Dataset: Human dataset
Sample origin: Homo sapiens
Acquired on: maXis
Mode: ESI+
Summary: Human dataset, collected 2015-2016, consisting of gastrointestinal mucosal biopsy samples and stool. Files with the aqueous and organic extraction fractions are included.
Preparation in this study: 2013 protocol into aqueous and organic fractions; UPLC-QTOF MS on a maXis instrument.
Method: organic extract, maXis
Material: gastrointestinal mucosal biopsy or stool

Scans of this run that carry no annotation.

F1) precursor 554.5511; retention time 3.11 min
[
x=102.064 y=60
x=124.076 y=46
x=129.096 y=8
x=131.067 y=8
x=133.081 y=100
x=134.085 y=7
x=144.071 y=27
x=146.088 y=20
x=155.091 y=15
x=166.083 y=12
x=177.106 y=53
x=184.068 y=9
x=188.097 y=10
x=210.106 y=12
x=221.129 y=19
x=391.176 y=7
x=393.194 y=7
x=525.266 y=8
]

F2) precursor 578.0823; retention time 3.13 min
[
x=102.065 y=67
x=111.071 y=7
x=115.072 y=7
x=124.078 y=46
x=133.083 y=100
x=137.060 y=6
x=144.074 y=32
x=146.091 y=36
x=152.055 y=8
x=155.095 y=11
x=166.086 y=10
x=168.101 y=7
x=175.093 y=9
x=177.108 y=65
x=188.099 y=13
x=196.082 y=6
x=221.131 y=23
x=481.254 y=6
]

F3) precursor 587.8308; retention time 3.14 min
[
x=89.058 y=8
x=102.066 y=48
x=111.070 y=6
x=115.072 y=10
x=124.077 y=42
x=131.064 y=7
x=133.083 y=100
x=144.073 y=12
x=146.090 y=29
x=155.095 y=14
x=166.085 y=16
x=168.103 y=8
x=175.092 y=9
x=177.108 y=52
x=188.098 y=9
x=199.121 y=8
x=210.108 y=8
x=221.133 y=9
]

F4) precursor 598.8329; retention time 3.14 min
[
x=89.058 y=5
x=102.066 y=43
x=117.089 y=5
x=124.078 y=41
x=131.069 y=6
x=133.083 y=100
x=138.027 y=6
x=144.074 y=16
x=146.090 y=27
x=155.094 y=17
x=166.086 y=11
x=168.102 y=6
x=175.091 y=7
x=177.107 y=60
x=178.112 y=5
x=188.099 y=11
x=210.112 y=5
x=221.132 y=11
]

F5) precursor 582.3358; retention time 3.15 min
[
x=89.057 y=18
x=102.066 y=24
x=111.074 y=22
x=120.078 y=23
x=124.078 y=27
x=133.082 y=100
x=143.114 y=19
x=144.074 y=26
x=146.091 y=48
x=155.097 y=22
x=166.086 y=42
x=168.104 y=18
x=175.114 y=17
x=177.109 y=76
x=178.109 y=21
x=184.069 y=88
x=221.134 y=23
x=230.072 y=16
]

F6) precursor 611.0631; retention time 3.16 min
[
x=102.059 y=54
x=117.081 y=5
x=124.069 y=50
x=133.074 y=100
x=134.077 y=10
x=144.064 y=22
x=146.081 y=25
x=155.085 y=26
x=159.086 y=5
x=166.075 y=7
x=168.094 y=6
x=175.080 y=7
x=177.096 y=60
x=178.099 y=9
x=210.101 y=6
x=221.118 y=16
x=265.139 y=7
x=287.122 y=5
]

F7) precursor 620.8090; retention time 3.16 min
[
x=102.059 y=49
x=124.070 y=42
x=133.075 y=99
x=144.064 y=15
x=146.080 y=23
x=155.085 y=15
x=177.096 y=60
x=221.118 y=15
x=331.924 y=18
x=393.933 y=27
x=413.939 y=18
x=415.934 y=16
x=455.946 y=20
x=475.950 y=26
x=477.946 y=41
x=539.958 y=100
x=540.958 y=13
x=557.964 y=36
]

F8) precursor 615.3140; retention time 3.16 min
[
x=102.058 y=43
x=124.070 y=34
x=133.074 y=100
x=134.076 y=8
x=137.049 y=8
x=144.063 y=37
x=146.080 y=25
x=155.084 y=18
x=166.074 y=13
x=168.092 y=14
x=175.073 y=9
x=177.096 y=52
x=188.087 y=9
x=190.100 y=10
x=221.116 y=20
x=226.062 y=9
x=437.196 y=10
x=569.260 y=8
]

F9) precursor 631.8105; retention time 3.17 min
[
x=102.058 y=53
x=117.081 y=6
x=124.069 y=58
x=131.058 y=7
x=133.074 y=100
x=134.077 y=9
x=144.064 y=16
x=146.081 y=28
x=155.085 y=19
x=166.076 y=14
x=168.091 y=6
x=175.079 y=8
x=177.096 y=58
x=178.098 y=7
x=188.086 y=7
x=196.068 y=5
x=210.096 y=7
x=221.118 y=11
]

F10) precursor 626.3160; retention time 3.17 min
[
x=102.059 y=46
x=124.070 y=30
x=133.074 y=93
x=134.076 y=10
x=144.063 y=26
x=146.082 y=18
x=155.085 y=19
x=160.031 y=9
x=166.075 y=16
x=175.080 y=10
x=177.096 y=81
x=188.086 y=14
x=190.102 y=10
x=221.117 y=18
x=437.194 y=9
x=540.959 y=21
x=622.977 y=100
x=623.979 y=41
]

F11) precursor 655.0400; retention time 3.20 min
[
x=102.052 y=55
x=111.056 y=6
x=117.072 y=10
x=124.062 y=38
x=133.065 y=100
x=134.068 y=7
x=144.054 y=19
x=146.072 y=27
x=155.074 y=30
x=159.077 y=7
x=166.064 y=9
x=168.080 y=11
x=177.085 y=50
x=188.073 y=8
x=221.104 y=12
x=222.105 y=6
x=437.167 y=5
x=569.229 y=6
]

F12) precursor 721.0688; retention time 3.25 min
[
x=102.052 y=35
x=111.056 y=4
x=113.042 y=5
x=117.072 y=5
x=124.061 y=37
x=131.050 y=3
x=133.065 y=100
x=134.067 y=4
x=144.054 y=11
x=146.071 y=20
x=155.074 y=12
x=166.064 y=5
x=168.080 y=6
x=175.068 y=5
x=177.084 y=43
x=188.073 y=5
x=199.094 y=5
x=221.102 y=9
]

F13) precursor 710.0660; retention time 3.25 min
[
x=102.052 y=56
x=111.054 y=8
x=113.040 y=7
x=117.073 y=17
x=124.061 y=66
x=131.048 y=10
x=133.065 y=100
x=144.052 y=17
x=146.070 y=49
x=152.037 y=9
x=155.073 y=31
x=168.081 y=11
x=175.067 y=8
x=177.084 y=67
x=188.070 y=9
x=199.093 y=7
x=221.103 y=16
x=243.111 y=6
]

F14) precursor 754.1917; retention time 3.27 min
[
x=102.066 y=38
x=113.058 y=7
x=117.089 y=7
x=124.079 y=37
x=131.068 y=8
x=133.084 y=100
x=134.088 y=5
x=144.074 y=9
x=146.091 y=35
x=155.097 y=18
x=166.086 y=8
x=168.105 y=8
x=175.093 y=7
x=177.109 y=57
x=188.100 y=6
x=190.117 y=7
x=199.121 y=5
x=221.134 y=15
]

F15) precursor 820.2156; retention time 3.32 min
[
x=102.064 y=34
x=117.087 y=8
x=124.076 y=40
x=131.065 y=9
x=133.081 y=100
x=134.085 y=8
x=144.071 y=11
x=146.088 y=28
x=155.093 y=18
x=166.084 y=15
x=168.100 y=18
x=175.089 y=8
x=177.105 y=61
x=178.108 y=7
x=188.096 y=7
x=199.117 y=7
x=221.130 y=14
x=265.154 y=6
]

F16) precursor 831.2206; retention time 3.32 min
[
x=102.064 y=30
x=117.087 y=7
x=124.076 y=32
x=131.064 y=8
x=133.082 y=100
x=134.085 y=5
x=144.072 y=8
x=146.088 y=27
x=155.093 y=18
x=166.083 y=7
x=168.102 y=9
x=175.090 y=8
x=177.106 y=56
x=188.095 y=7
x=190.113 y=5
x=199.118 y=7
x=221.130 y=14
x=265.156 y=5
]

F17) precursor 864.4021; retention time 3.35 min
[
x=102.054 y=36
x=117.074 y=10
x=124.064 y=44
x=133.068 y=100
x=134.071 y=8
x=144.057 y=13
x=146.073 y=26
x=155.077 y=18
x=159.079 y=8
x=166.068 y=10
x=168.083 y=15
x=175.072 y=8
x=177.087 y=58
x=178.091 y=6
x=188.076 y=9
x=199.098 y=13
x=210.088 y=6
x=221.107 y=12
]

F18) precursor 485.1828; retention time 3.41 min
[
x=102.045 y=35
x=113.032 y=15
x=124.052 y=43
x=130.018 y=13
x=133.055 y=100
x=137.030 y=14
x=139.018 y=15
x=144.043 y=15
x=146.062 y=14
x=147.003 y=21
x=152.025 y=19
x=177.071 y=38
x=178.076 y=16
x=182.020 y=12
x=189.003 y=13
x=196.043 y=15
x=233.013 y=15
x=393.117 y=13
]

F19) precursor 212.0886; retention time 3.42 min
[
x=94.022 y=12
x=103.034 y=16
x=105.048 y=100
x=123.012 y=13
x=131.062 y=13
x=133.038 y=91
x=134.041 y=26
x=145.002 y=60
x=151.034 y=12
x=153.868 y=12
x=161.963 y=16
x=164.961 y=14
x=170.999 y=12
x=179.974 y=22
x=186.990 y=13
x=188.983 y=61
x=206.990 y=75
x=208.001 y=13
]

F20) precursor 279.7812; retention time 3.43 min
[
x=47.936 y=14
x=107.956 y=13
x=117.014 y=13
x=123.054 y=16
x=126.943 y=15
x=128.038 y=12
x=131.951 y=12
x=133.038 y=100
x=144.951 y=15
x=148.991 y=24
x=156.988 y=12
x=157.073 y=13
x=192.013 y=13
x=197.974 y=17
x=203.125 y=13
x=221.109 y=14
x=224.999 y=16
x=254.966 y=13
]

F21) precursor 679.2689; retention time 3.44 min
[
x=102.047 y=45
x=117.067 y=7
x=124.055 y=48
x=133.059 y=100
x=134.061 y=5
x=144.047 y=19
x=146.064 y=28
x=155.067 y=12
x=166.056 y=15
x=168.072 y=13
x=175.058 y=7
x=177.075 y=62
x=188.064 y=9
x=190.081 y=6
x=199.084 y=5
x=210.072 y=8
x=221.092 y=15
x=265.108 y=5
]

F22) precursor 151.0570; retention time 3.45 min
[
x=88.964 y=3
x=91.044 y=59
x=91.115 y=2
x=92.047 y=14
x=93.049 y=3
x=94.034 y=2
x=96.979 y=2
x=102.036 y=5
x=103.042 y=35
x=104.046 y=5
x=104.924 y=2
x=105.057 y=100
x=106.061 y=20
x=107.074 y=22
x=108.074 y=7
x=123.065 y=2
x=133.048 y=18
x=134.059 y=3
]

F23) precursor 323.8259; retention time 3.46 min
[
x=105.056 y=18
x=111.070 y=15
x=123.067 y=21
x=129.060 y=17
x=132.067 y=15
x=133.049 y=100
x=149.062 y=25
x=161.002 y=16
x=176.121 y=60
x=177.129 y=23
x=178.037 y=15
x=180.993 y=22
x=189.003 y=23
x=197.114 y=16
x=207.007 y=32
x=225.018 y=18
x=280.040 y=15
x=305.158 y=22
]

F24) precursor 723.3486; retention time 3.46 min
[
x=102.055 y=36
x=124.066 y=43
x=131.052 y=13
x=133.070 y=100
x=144.059 y=75
x=146.076 y=45
x=155.079 y=20
x=166.069 y=57
x=168.086 y=24
x=175.073 y=16
x=177.091 y=87
x=188.080 y=46
x=199.100 y=14
x=210.091 y=42
x=221.112 y=32
x=232.101 y=28
x=254.111 y=20
x=265.131 y=13
]

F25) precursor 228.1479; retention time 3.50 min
[
x=96.078 y=14
x=98.091 y=14
x=99.077 y=22
x=109.060 y=21
x=112.070 y=32
x=116.029 y=18
x=126.084 y=46
x=137.052 y=14
x=140.099 y=17
x=141.084 y=41
x=144.094 y=19
x=148.079 y=17
x=154.078 y=100
x=172.087 y=32
x=182.145 y=38
x=200.158 y=17
x=201.158 y=16
x=228.146 y=29
]

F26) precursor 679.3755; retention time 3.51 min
[
x=102.064 y=36
x=124.073 y=60
x=133.078 y=100
x=137.052 y=25
x=144.070 y=79
x=146.086 y=48
x=155.093 y=26
x=166.081 y=63
x=177.105 y=43
x=188.095 y=91
x=190.117 y=25
x=192.081 y=28
x=210.104 y=34
x=218.084 y=29
x=221.126 y=44
x=232.121 y=35
x=251.061 y=28
x=284.126 y=25
]

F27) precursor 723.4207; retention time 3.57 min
[
x=124.082 y=64
x=125.082 y=26
x=133.084 y=100
x=144.077 y=40
x=146.094 y=26
x=155.101 y=26
x=166.085 y=38
x=177.109 y=97
x=188.098 y=24
x=210.105 y=23
x=221.132 y=18
x=232.126 y=26
x=234.972 y=18
x=313.825 y=19
x=350.907 y=18
x=416.198 y=25
x=622.008 y=30
x=656.348 y=21
]

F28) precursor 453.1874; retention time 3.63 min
[
x=103.055 y=13
x=105.003 y=12
x=110.078 y=11
x=123.044 y=11
x=123.081 y=11
x=176.952 y=12
x=187.022 y=13
x=224.877 y=11
x=227.091 y=11
x=237.150 y=13
x=253.121 y=12
x=293.139 y=12
x=319.124 y=11
x=336.043 y=11
x=409.968 y=12
x=439.505 y=12
x=451.232 y=11
x=453.188 y=100
]

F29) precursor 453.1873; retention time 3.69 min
[
x=114.092 y=16
x=121.063 y=16
x=127.085 y=8
x=129.090 y=10
x=131.983 y=9
x=134.090 y=8
x=139.005 y=11
x=153.072 y=8
x=157.019 y=9
x=221.122 y=13
x=225.121 y=10
x=237.166 y=10
x=267.130 y=8
x=295.995 y=8
x=303.116 y=13
x=342.115 y=8
x=359.237 y=11
x=453.188 y=100
]

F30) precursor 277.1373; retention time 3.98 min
[
x=117.090 y=9
x=123.025 y=7
x=123.075 y=8
x=128.063 y=10
x=137.092 y=7
x=149.021 y=15
x=160.968 y=8
x=174.908 y=7
x=175.121 y=7
x=176.986 y=8
x=181.061 y=8
x=192.088 y=8
x=196.917 y=8
x=205.095 y=8
x=209.084 y=9
x=213.916 y=8
x=244.132 y=8
x=277.136 y=100
]

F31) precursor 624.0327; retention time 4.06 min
[
x=331.951 y=2
x=393.970 y=4
x=415.971 y=3
x=455.987 y=3
x=475.993 y=3
x=477.987 y=6
x=540.005 y=11
x=558.015 y=4
x=622.029 y=100
x=624.036 y=2
]

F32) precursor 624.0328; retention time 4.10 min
[
x=393.970 y=3
x=413.975 y=3
x=415.970 y=2
x=455.985 y=3
x=475.993 y=3
x=477.989 y=5
x=540.004 y=13
x=558.015 y=4
x=622.029 y=100
x=624.031 y=3
]

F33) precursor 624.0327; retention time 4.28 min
[
x=393.968 y=4
x=413.976 y=2
x=415.972 y=3
x=455.984 y=3
x=475.993 y=3
x=477.987 y=5
x=540.005 y=12
x=558.015 y=5
x=622.028 y=100
x=624.034 y=2
]

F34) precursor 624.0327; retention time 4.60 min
[
x=393.971 y=3
x=413.975 y=2
x=415.972 y=3
x=455.985 y=3
x=475.993 y=3
x=477.989 y=5
x=540.005 y=12
x=558.014 y=5
x=622.029 y=100
x=624.033 y=2
]

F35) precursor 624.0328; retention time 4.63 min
[
x=393.969 y=3
x=455.985 y=2
x=475.992 y=3
x=477.987 y=4
x=540.004 y=12
x=541.006 y=2
x=558.013 y=4
x=622.029 y=100
x=624.030 y=3
]

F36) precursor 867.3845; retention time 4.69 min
[
x=183.002 y=9
x=215.104 y=7
x=229.147 y=6
x=260.126 y=8
x=354.079 y=6
x=423.039 y=6
x=434.220 y=6
x=435.468 y=7
x=437.193 y=100
x=438.194 y=41
x=439.200 y=7
x=442.080 y=8
x=453.187 y=33
x=454.185 y=11
x=455.182 y=8
x=466.477 y=7
x=605.583 y=7
x=685.829 y=7
]

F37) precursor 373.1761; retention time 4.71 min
[
x=121.065 y=21
x=121.981 y=12
x=133.045 y=13
x=133.064 y=26
x=144.068 y=12
x=147.956 y=12
x=149.003 y=18
x=175.015 y=100
x=176.020 y=23
x=179.105 y=13
x=213.031 y=16
x=225.056 y=19
x=233.103 y=16
x=243.037 y=12
x=249.090 y=17
x=251.117 y=14
x=261.052 y=18
x=317.111 y=30
]

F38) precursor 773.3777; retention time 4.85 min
[
x=175.014 y=10
x=231.077 y=6
x=275.067 y=6
x=331.130 y=100
x=332.133 y=19
x=333.133 y=3
x=387.192 y=69
x=388.195 y=15
x=389.196 y=2
]

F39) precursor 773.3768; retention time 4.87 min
[
x=89.035 y=8
x=133.066 y=9
x=175.015 y=13
x=184.076 y=10
x=213.057 y=8
x=331.128 y=100
x=332.138 y=15
x=360.202 y=7
x=387.192 y=33
x=388.196 y=17
x=390.237 y=9
x=437.194 y=25
x=438.189 y=8
x=453.183 y=14
x=454.161 y=8
x=506.162 y=8
x=547.246 y=7
x=754.140 y=8
]

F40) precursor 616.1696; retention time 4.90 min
[
x=92.100 y=7
x=133.067 y=7
x=136.078 y=8
x=138.024 y=8
x=266.975 y=7
x=281.971 y=7
x=296.137 y=8
x=337.200 y=9
x=389.995 y=7
x=437.183 y=7
x=489.206 y=7
x=555.158 y=10
x=557.159 y=35
x=558.161 y=19
x=558.311 y=7
x=559.156 y=9
x=614.251 y=8
x=616.169 y=100
]

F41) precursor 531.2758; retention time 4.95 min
[
x=107.086 y=4
x=111.044 y=2
x=117.070 y=3
x=118.087 y=2
x=119.087 y=100
x=120.089 y=9
x=133.065 y=16
x=135.081 y=8
x=263.128 y=11
x=264.131 y=2
]

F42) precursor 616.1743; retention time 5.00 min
[
x=104.105 y=8
x=111.044 y=7
x=149.965 y=8
x=201.233 y=8
x=207.070 y=8
x=277.081 y=9
x=300.103 y=7
x=335.215 y=11
x=341.197 y=8
x=434.183 y=8
x=498.130 y=8
x=498.168 y=9
x=528.138 y=7
x=551.903 y=7
x=557.158 y=52
x=558.152 y=11
x=601.079 y=8
x=616.175 y=100
]

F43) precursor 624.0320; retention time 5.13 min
[
x=393.971 y=3
x=413.976 y=3
x=415.972 y=2
x=455.985 y=3
x=475.993 y=4
x=477.988 y=7
x=540.006 y=12
x=558.016 y=4
x=622.029 y=100
x=624.033 y=2
]

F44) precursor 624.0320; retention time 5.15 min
[
x=393.970 y=3
x=413.978 y=2
x=415.971 y=3
x=455.986 y=3
x=475.992 y=3
x=477.988 y=6
x=540.005 y=14
x=558.015 y=4
x=622.029 y=100
x=624.034 y=3
]

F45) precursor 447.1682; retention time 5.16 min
[
x=115.057 y=8
x=133.062 y=10
x=147.113 y=10
x=149.057 y=12
x=161.042 y=11
x=250.996 y=8
x=259.015 y=25
x=265.051 y=7
x=268.990 y=9
x=335.043 y=46
x=335.221 y=18
x=336.051 y=15
x=337.051 y=8
x=344.137 y=8
x=391.106 y=100
x=392.111 y=16
x=434.026 y=7
x=447.168 y=14
]

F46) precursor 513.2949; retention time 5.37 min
[
x=104.106 y=19
x=105.109 y=11
x=146.980 y=30
x=162.945 y=15
x=197.021 y=14
x=239.019 y=13
x=305.155 y=11
x=311.258 y=16
x=312.255 y=19
x=319.664 y=11
x=341.239 y=11
x=369.103 y=11
x=402.122 y=14
x=419.701 y=11
x=429.211 y=12
x=457.230 y=100
x=476.262 y=11
x=483.751 y=11
]

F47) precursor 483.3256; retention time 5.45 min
[
x=104.107 y=16
x=105.110 y=2
x=125.000 y=8
x=166.062 y=3
x=184.073 y=100
x=185.077 y=10
x=186.076 y=2
x=258.111 y=3
x=299.256 y=6
x=300.260 y=2
x=464.314 y=4
x=483.326 y=4
]

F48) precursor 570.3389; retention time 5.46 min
[
x=98.991 y=4
x=104.108 y=17
x=125.001 y=6
x=140.067 y=7
x=184.073 y=100
x=192.954 y=5
x=222.088 y=7
x=238.081 y=5
x=256.092 y=9
x=299.111 y=14
x=312.116 y=14
x=337.198 y=5
x=368.183 y=5
x=382.206 y=5
x=383.204 y=7
x=412.206 y=4
x=413.208 y=4
x=473.197 y=6
]

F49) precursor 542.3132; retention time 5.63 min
[
x=104.105 y=31
x=105.108 y=3
x=146.979 y=14
x=184.071 y=10
x=240.096 y=2
x=337.269 y=13
x=338.274 y=3
x=439.215 y=4
x=473.189 y=5
x=483.240 y=100
x=484.244 y=23
x=485.247 y=5
x=502.319 y=5
x=503.322 y=3
x=542.312 y=15
]

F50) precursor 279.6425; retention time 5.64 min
[
x=104.106 y=43
x=112.990 y=45
x=118.918 y=28
x=124.998 y=23
x=135.922 y=13
x=136.930 y=49
x=139.027 y=14
x=149.020 y=11
x=154.940 y=16
x=158.032 y=15
x=162.944 y=94
x=163.014 y=11
x=180.954 y=56
x=184.070 y=100
x=185.074 y=11
x=192.955 y=12
x=198.966 y=24
x=210.965 y=21
]

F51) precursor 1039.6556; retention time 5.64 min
[
x=104.106 y=12
x=184.071 y=20
x=502.321 y=4
x=520.333 y=100
x=521.335 y=26
x=522.338 y=4
x=1039.658 y=11
]

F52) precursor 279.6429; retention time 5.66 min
[
x=104.105 y=20
x=112.990 y=27
x=118.920 y=18
x=124.998 y=25
x=135.920 y=9
x=136.929 y=50
x=154.942 y=10
x=162.944 y=43
x=166.060 y=21
x=172.951 y=11
x=180.954 y=30
x=184.070 y=100
x=192.955 y=19
x=198.966 y=21
x=210.964 y=11
x=216.976 y=9
x=228.975 y=9
x=236.977 y=8
]

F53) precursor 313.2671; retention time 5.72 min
[
x=91.051 y=11
x=91.960 y=12
x=107.087 y=11
x=119.083 y=11
x=121.065 y=12
x=124.078 y=12
x=136.084 y=10
x=140.115 y=18
x=149.090 y=13
x=150.130 y=11
x=163.014 y=11
x=171.112 y=11
x=182.964 y=12
x=184.069 y=20
x=270.138 y=10
x=292.893 y=12
x=293.204 y=100
x=294.208 y=38
]

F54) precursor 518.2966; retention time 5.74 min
[
x=104.102 y=15
x=124.993 y=8
x=146.975 y=45
x=147.977 y=3
x=184.064 y=100
x=185.068 y=7
x=240.087 y=4
x=257.235 y=3
x=258.096 y=4
x=313.258 y=40
x=314.261 y=9
x=337.255 y=4
x=449.173 y=3
x=459.224 y=26
x=460.229 y=6
x=502.303 y=7
x=503.308 y=3
x=518.294 y=10
]

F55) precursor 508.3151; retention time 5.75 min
[
x=95.081 y=3
x=98.979 y=5
x=104.102 y=19
x=109.096 y=6
x=124.994 y=12
x=155.003 y=8
x=166.054 y=4
x=173.012 y=5
x=184.064 y=100
x=185.067 y=7
x=247.048 y=4
x=258.096 y=3
x=263.226 y=5
x=325.258 y=4
x=337.256 y=56
x=338.259 y=14
x=490.304 y=6
x=508.313 y=15
]

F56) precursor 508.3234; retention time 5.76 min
[
x=98.981 y=9
x=104.104 y=20
x=107.083 y=4
x=109.098 y=5
x=121.099 y=4
x=124.996 y=9
x=135.112 y=4
x=155.005 y=15
x=173.016 y=7
x=184.068 y=100
x=185.071 y=6
x=245.220 y=3
x=258.102 y=5
x=263.228 y=4
x=325.266 y=5
x=337.263 y=74
x=338.266 y=19
x=508.323 y=18
]

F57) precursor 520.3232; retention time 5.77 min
[
x=104.104 y=19
x=124.996 y=10
x=146.977 y=5
x=166.055 y=2
x=184.068 y=100
x=185.071 y=5
x=258.102 y=4
x=313.261 y=7
x=337.263 y=5
x=459.231 y=3
x=502.313 y=7
x=520.324 y=11
]

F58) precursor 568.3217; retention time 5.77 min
[
x=104.105 y=30
x=105.107 y=7
x=117.066 y=6
x=124.995 y=13
x=133.085 y=7
x=184.067 y=100
x=185.072 y=13
x=282.058 y=6
x=299.158 y=6
x=319.271 y=6
x=321.071 y=6
x=355.004 y=7
x=377.144 y=6
x=464.238 y=7
x=503.155 y=6
x=507.351 y=7
x=511.231 y=6
x=568.321 y=26
]

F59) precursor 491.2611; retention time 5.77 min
[
x=98.981 y=51
x=107.080 y=21
x=109.098 y=22
x=124.997 y=25
x=133.063 y=25
x=136.992 y=15
x=149.129 y=15
x=151.144 y=21
x=155.005 y=100
x=184.068 y=31
x=245.219 y=32
x=264.074 y=15
x=300.094 y=17
x=305.195 y=19
x=331.201 y=17
x=337.261 y=30
x=338.265 y=28
x=489.323 y=45
]

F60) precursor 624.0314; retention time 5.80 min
[
x=331.952 y=2
x=393.971 y=3
x=455.987 y=2
x=475.992 y=4
x=477.989 y=6
x=540.005 y=12
x=558.016 y=4
x=622.029 y=100
x=624.031 y=2
]

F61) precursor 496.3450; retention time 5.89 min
[
x=104.109 y=48
x=105.111 y=4
x=125.001 y=30
x=163.016 y=2
x=166.063 y=10
x=184.077 y=100
x=185.077 y=26
x=186.078 y=3
x=258.110 y=11
x=313.274 y=23
x=314.277 y=4
x=419.255 y=3
x=478.329 y=20
x=479.332 y=4
x=496.343 y=32
]

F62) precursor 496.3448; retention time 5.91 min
[
x=98.984 y=2
x=104.109 y=51
x=105.111 y=4
x=125.001 y=28
x=163.016 y=2
x=166.063 y=9
x=184.077 y=100
x=185.077 y=25
x=186.077 y=3
x=258.110 y=10
x=313.274 y=19
x=314.277 y=4
x=419.255 y=3
x=478.329 y=17
x=479.332 y=4
x=496.342 y=30
]

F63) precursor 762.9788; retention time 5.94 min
[
x=104.107 y=22
x=124.999 y=4
x=184.073 y=100
x=185.076 y=13
x=313.273 y=4
x=339.282 y=3
x=459.246 y=14
x=460.246 y=6
x=475.242 y=3
x=478.330 y=5
x=496.337 y=10
x=497.342 y=5
x=515.313 y=9
x=515.805 y=3
x=516.317 y=3
x=518.314 y=9
x=534.279 y=3
x=760.592 y=5
]

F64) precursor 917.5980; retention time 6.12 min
[
x=142.025 y=4
x=155.011 y=4
x=216.062 y=7
x=266.284 y=15
x=284.293 y=9
x=308.294 y=8
x=339.289 y=100
x=340.292 y=22
x=419.253 y=8
x=420.284 y=11
x=438.297 y=62
x=439.299 y=17
x=462.297 y=30
x=463.298 y=9
x=480.307 y=98
x=481.310 y=28
x=482.315 y=5
x=482.358 y=5
]

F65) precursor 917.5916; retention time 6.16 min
[
x=104.106 y=88
x=184.072 y=44
x=267.278 y=17
x=309.288 y=17
x=339.288 y=71
x=438.289 y=70
x=439.291 y=21
x=462.293 y=17
x=480.307 y=68
x=480.341 y=100
x=482.353 y=36
x=485.257 y=42
x=502.314 y=18
x=522.347 y=32
x=523.348 y=36
x=544.331 y=90
x=545.338 y=22
x=546.333 y=22
]

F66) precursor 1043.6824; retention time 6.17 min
[
x=104.105 y=14
x=184.070 y=22
x=504.333 y=5
x=522.346 y=100
x=523.348 y=29
x=524.349 y=5
x=1043.682 y=15
]

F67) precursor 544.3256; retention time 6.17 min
[
x=104.105 y=29
x=105.108 y=3
x=146.979 y=20
x=184.069 y=2
x=339.281 y=15
x=340.285 y=4
x=441.226 y=3
x=485.253 y=100
x=486.256 y=28
x=487.259 y=4
x=504.332 y=3
x=544.325 y=16
]

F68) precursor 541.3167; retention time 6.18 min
[
x=104.105 y=33
x=146.979 y=16
x=184.070 y=3
x=339.281 y=17
x=340.284 y=2
x=441.229 y=2
x=475.202 y=2
x=485.253 y=100
x=486.256 y=11
x=504.333 y=8
x=505.333 y=2
x=511.780 y=2
x=541.316 y=2
]

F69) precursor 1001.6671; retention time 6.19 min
[
x=104.105 y=16
x=184.069 y=28
x=185.070 y=2
x=240.095 y=3
x=480.334 y=100
x=481.337 y=23
x=482.342 y=5
x=504.331 y=6
x=522.343 y=99
x=523.346 y=25
x=524.349 y=4
x=1001.668 y=14
]

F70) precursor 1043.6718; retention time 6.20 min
[
x=104.104 y=16
x=184.068 y=30
x=504.327 y=6
x=522.340 y=100
x=523.342 y=38
x=524.343 y=6
x=1043.671 y=15
]

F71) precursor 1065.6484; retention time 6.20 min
[
x=104.104 y=42
x=105.106 y=3
x=184.066 y=5
x=485.247 y=36
x=486.249 y=9
x=504.326 y=2
x=522.336 y=6
x=536.350 y=4
x=541.312 y=4
x=544.319 y=100
x=545.321 y=28
x=546.325 y=5
x=801.970 y=4
x=802.475 y=2
x=1063.139 y=3
x=1065.650 y=12
]

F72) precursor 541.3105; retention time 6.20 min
[
x=104.104 y=46
x=146.976 y=22
x=180.951 y=3
x=184.067 y=6
x=240.090 y=4
x=339.207 y=4
x=339.277 y=19
x=340.280 y=3
x=372.171 y=2
x=441.225 y=4
x=475.197 y=4
x=485.247 y=100
x=486.250 y=12
x=504.329 y=7
x=505.328 y=2
x=541.306 y=3
]

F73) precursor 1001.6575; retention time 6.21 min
[
x=104.104 y=17
x=124.995 y=3
x=184.068 y=24
x=240.091 y=2
x=480.328 y=55
x=481.330 y=14
x=482.335 y=5
x=504.326 y=8
x=505.333 y=3
x=522.337 y=100
x=523.340 y=28
x=524.345 y=5
x=544.320 y=3
x=1001.659 y=10
]

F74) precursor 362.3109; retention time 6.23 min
[
x=95.083 y=9
x=108.969 y=3
x=109.097 y=7
x=123.116 y=6
x=137.130 y=7
x=141.125 y=6
x=149.102 y=3
x=169.156 y=3
x=184.067 y=4
x=184.203 y=4
x=200.195 y=4
x=210.210 y=3
x=232.005 y=3
x=291.295 y=3
x=308.325 y=59
x=309.326 y=8
x=326.335 y=100
x=327.339 y=19
]
